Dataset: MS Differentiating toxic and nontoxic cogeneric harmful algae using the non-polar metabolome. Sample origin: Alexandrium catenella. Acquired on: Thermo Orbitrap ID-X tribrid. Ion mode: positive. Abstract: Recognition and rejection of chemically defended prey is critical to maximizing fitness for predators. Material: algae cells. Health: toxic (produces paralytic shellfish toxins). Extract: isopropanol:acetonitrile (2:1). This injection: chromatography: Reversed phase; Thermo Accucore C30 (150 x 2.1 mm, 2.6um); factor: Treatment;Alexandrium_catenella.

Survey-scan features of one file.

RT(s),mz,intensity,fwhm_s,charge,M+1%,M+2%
431,956.770,7.1e7,5,1,76,24
431,970.786,4.0e7,5,1,63,25
431,930.755,3.6e7,4,1,70,24
431,944.770,1.9e7,5,1,73,21
431,891.647,1.4e7,6,1,54,-
431,915.727,1.2e7,6,1,25,-
431,865.632,7.0e6,6,-,-,-
431,913.711,5.5e6,5,1,61,21
432,964.739,3.2e7,3,1,70,24
432,954.776,1.2e7,7,1,72,-
433,1202.334,1.6e7,3,1,108,95
433,1098.848,5.7e6,4,1,70,31
434,1014.754,1.8e8,4,1,75,28
434,938.723,2.3e7,4,1,66,19
434,1084.833,7.5e6,3,1,71,30
435,838.692,3.1e7,4,1,66,18
435,699.596,6.5e6,4,1,45,11
435,946.786,1.2e7,4,1,61,-
435,893.663,9.5e6,5,1,75,19
435,938.781,7.1e6,8,1,67,24
436,888.708,4.7e8,4,1,64,19
436,862.692,2.0e8,3,1,61,19
436,958.786,4.3e7,4,1,62,24
436,972.801,2.3e7,4,1,64,23
436,932.770,2.1e7,3,1,60,18
436,916.739,9.8e6,4,1,68,18
436,1534.153,7.2e6,4,1,94,57
437,836.734,7.2e6,4,1,58,-
437,932.828,5.5e6,3,1,60,17
437,786.661,6.2e7,4,1,53,14
437,812.677,1.5e7,4,1,56,14
437,856.739,8.5e6,3,1,62,18
438,990.754,1.0e8,4,1,73,28
438,941.742,1.2e7,4,1,33,-
438,1060.833,6.2e6,4,1,67,27
438,936.765,5.2e6,5,1,55,-
439,1040.770,1.3e8,3,1,79,30
439,1110.848,5.5e6,3,1,73,40
440,1276.353,1.4e7,4,1,113,107
440,1016.770,1.1e7,4,1,80,27
441,864.708,3.8e7,7,1,58,19
441,914.723,4.5e8,4,1,66,21
441,984.801,3.3e7,4,1,68,26
441,998.817,1.9e7,4,1,80,29
441,919.678,1.2e7,5,1,64,21
441,942.754,7.9e6,4,1,75,-
441,1811.412,5.0e6,3,1,127,93
442,838.692,2.8e7,5,1,57,19
443,908.792,1.0e7,3,1,61,17
443,882.776,4.8e6,3,1,64,13
443,788.677,4.5e7,3,1,53,13
443,1066.786,1.6e7,3,1,77,34
443,858.755,5.7e6,4,1,71,22
444,992.770,5.1e6,3,1,66,-
445,1042.786,9.0e6,4,1,79,31
445,895.679,6.0e6,3,1,55,22
445,960.801,2.6e7,6,1,72,24
445,974.817,1.5e7,6,1,64,25
446,890.723,2.5e8,4,1,64,21
446,945.694,7.4e6,7,1,77,28
447,940.739,7.1e8,4,1,68,23
447,1350.372,1.6e7,3,1,129,-
447,1863.444,1.0e7,3,1,143,98
447,968.770,8.5e6,5,1,94,35
447,1837.428,6.3e6,3,1,138,-
447,1010.817,4.7e7,5,1,70,26
447,1024.833,2.8e7,4,1,70,29
447,1811.413,4.9e6,3,1,134,-
448,888.708,1.1e8,4,1,64,-
448,966.755,1.9e7,10,1,63,-
448,958.786,1.1e7,4,1,82,-
448,972.802,6.8e6,4,1,77,-
448,892.797,5.1e6,3,1,53,16
450,814.692,7.4e7,4,1,60,17
450,884.771,1.2e7,3,1,62,20
450,898.786,6.1e6,3,1,68,26
450,992.770,3.4e7,3,1,74,26
450,1404.984,1.4e7,4,1,86,40
450,1567.038,1.0e7,6,1,113,51
452,892.739,7.3e7,4,1,67,21
453,942.754,1.8e8,4,1,69,24
453,916.739,1.4e8,4,1,66,22
453,868.730,1.2e7,10,1,19,3
453,1012.833,1.1e7,3,1,71,32
453,890.781,9.6e6,4,1,59,-
453,986.817,9.1e6,3,1,72,-
453,1026.849,7.6e6,3,1,67,27
453,962.817,6.8e6,4,1,88,23
453,936.802,6.7e6,12,-,-,-
453,1000.833,5.9e6,3,1,81,-
453,950.817,4.8e6,4,1,53,25
453,1424.391,1.1e7,3,1,138,-
454,790.692,1.1e8,4,1,55,14
454,1094.817,9.1e6,4,1,85,32
454,874.786,7.4e6,4,1,54,21
455,860.770,1.5e7,5,1,56,18
455,1613.365,6.1e6,3,1,95,69
456,840.708,5.9e8,4,1,58,17
456,814.692,1.0e8,4,1,57,16
456,910.786,5.6e7,4,1,67,23
